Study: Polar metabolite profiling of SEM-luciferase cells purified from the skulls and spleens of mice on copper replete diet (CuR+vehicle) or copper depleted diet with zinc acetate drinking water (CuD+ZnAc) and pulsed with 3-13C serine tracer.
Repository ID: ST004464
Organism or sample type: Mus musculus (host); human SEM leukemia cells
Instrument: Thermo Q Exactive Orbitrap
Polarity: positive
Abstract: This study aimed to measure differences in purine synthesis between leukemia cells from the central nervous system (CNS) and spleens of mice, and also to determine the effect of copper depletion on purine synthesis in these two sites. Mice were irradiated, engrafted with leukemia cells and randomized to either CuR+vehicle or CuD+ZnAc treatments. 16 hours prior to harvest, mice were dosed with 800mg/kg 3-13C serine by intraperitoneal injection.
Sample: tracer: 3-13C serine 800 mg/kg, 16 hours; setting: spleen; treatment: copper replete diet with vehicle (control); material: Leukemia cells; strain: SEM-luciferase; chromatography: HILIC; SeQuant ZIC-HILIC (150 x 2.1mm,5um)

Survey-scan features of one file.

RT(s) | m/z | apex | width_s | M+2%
198 | 131.033 | 4.5e5 | 13 | -
198 | 304.288 | 2.3e5 | 40 | -
198 | 109.101 | 1.9e5 | 18 | -
198 | 419.090 | 1.8e5 | 14 | -
198 | 235.003 | 1.8e5 | 11 | -
198 | 269.099 | 1.7e5 | 6 | -
198 | 219.054 | 1.7e5 | 80 | -
198 | 446.205 | 1.5e5 | 15 | -
198 | 731.572 | 1.5e5 | 15 | -
198 | 158.117 | 1.5e5 | 6 | -
198 | 162.075 | 1.3e5 | 6 | -
199 | 702.505 | 1.5e5 | 81 | -
199 | 90.065 | 1.4e5 | 10 | -
201 | 186.075 | 2.2e5 | 54 | -
201 | 220.125 | 2.1e5 | 22 | -
202 | 112.086 | 9.7e5 | 15 | -
202 | 122.071 | 6.7e5 | 6 | -
202 | 791.935 | 5.4e5 | 21 | -
202 | 137.082 | 5.3e5 | 10 | -
202 | 241.059 | 3.8e5 | 19 | -
202 | 179.092 | 3.1e5 | 19 | -
202 | 368.297 | 2.8e5 | 72 | -
202 | 125.082 | 2.5e5 | 16 | -
202 | 256.221 | 2.2e5 | 87 | -
202 | 150.102 | 2.0e5 | 14 | -
202 | 164.081 | 1.8e5 | 13 | -
202 | 192.137 | 1.8e5 | 13 | -
202 | 150.127 | 1.6e5 | 38 | -
202 | 773.556 | 1.5e5 | 21 | -
202 | 148.060 | 1.5e5 | 11 | -
202 | 239.061 | 1.4e5 | 15 | -
202 | 380.945 | 1.4e5 | 10 | -
202 | 227.172 | 1.4e5 | 6 | -
204 | 97.076 | 8.4e5 | 11 | -
204 | 154.097 | 4.4e5 | 14 | -
204 | 127.086 | 3.6e5 | 10 | -
204 | 149.081 | 3.4e5 | 13 | -
204 | 170.092 | 3.2e5 | 7 | -
204 | 175.097 | 2.8e5 | 11 | -
204 | 139.086 | 2.2e5 | 11 | -
204 | 181.108 | 2.2e5 | 17 | -
204 | 145.096 | 2.1e5 | 7 | -
204 | 123.066 | 2.1e5 | 13 | -
204 | 115.086 | 2.1e5 | 13 | -
204 | 706.557 | 2.0e5 | 15 | -
204 | 165.076 | 1.9e5 | 13 | -
204 | 87.175 | 1.7e5 | 38 | -
204 | 136.111 | 1.7e5 | 15 | -
204 | 706.504 | 1.7e5 | 25 | -
204 | 190.107 | 1.6e5 | 15 | -
204 | 333.286 | 1.5e5 | 20 | -
204 | 144.065 | 1.4e5 | 7 | -
204 | 230.134 | 1.4e5 | 8 | -
205 | 219.139 | 7.1e5 | 17 | -
205 | 205.084 | 5.1e5 | 78 | -
205 | 222.119 | 3.6e5 | 42 | -
205 | 420.296 | 1.8e5 | 9 | -
205 | 90.066 | 1.6e5 | 10 | -
205 | 227.099 | 1.5e5 | 21 | -
205 | 716.489 | 1.5e5 | 9 | -
205 | 336.296 | 1.3e5 | 13 | -
205 | 414.210 | 1.2e5 | 13 | -
206 | 353.308 | 2.4e5 | 42 | -
206 | 181.089 | 2.3e5 | 26 | -
207 | 163.097 | 3.3e5 | 13 | -
207 | 152.081 | 3.0e5 | 11 | -
207 | 126.066 | 2.4e5 | 17 | -
207 | 138.066 | 2.2e5 | 26 | -
208 | 141.065 | 2.3e5 | 26 | -
208 | 72.080 | 1.5e5 | 14 | -
209 | 831.879 | 1.6e5 | 10 | -
209 | 506.224 | 1.5e5 | 23 | -
210 | 239.171 | 4.9e5 | 20 | -
210 | 172.060 | 1.9e5 | 21 | -
210 | 653.381 | 1.6e5 | 15 | -
210 | 381.152 | 1.5e5 | 30 | -
212 | 270.095 | 4.5e5 | 151 | -
212 | 413.946 | 2.5e5 | 10 | -
212 | 736.399 | 1.8e5 | 14 | -
212 | 355.323 | 1.7e5 | 53 | -
212 | 239.123 | 1.6e5 | 16 | -
212 | 649.349 | 1.4e5 | 13 | -
212 | 116.106 | 1.3e5 | 31 | -
212 | 173.132 | 1.2e5 | 16 | -
212 | 90.065 | 1.2e5 | 8 | -
212 | 84.396 | 1.0e5 | 10 | -
213 | 202.107 | 1.1e6 | 55 | -
213 | 229.150 | 5.8e5 | 26 | -
213 | 350.289 | 2.1e5 | 124 | -
213 | 402.983 | 2.0e5 | 40 | -
213 | 605.322 | 1.7e5 | 16 | -
213 | 512.383 | 1.5e5 | 18 | -
213 | 298.085 | 1.4e5 | 11 | -
213 | 602.339 | 1.3e5 | 7 | -
213 | 457.277 | 1.2e5 | 13 | -
214 | 150.112 | 1.1e6 | 28 | -
214 | 255.200 | 2.2e5 | 112 | -
214 | 163.147 | 1.7e5 | 32 | -
214 | 431.011 | 1.4e5 | 13 | -
214 | 156.101 | 1.2e5 | 13 | -
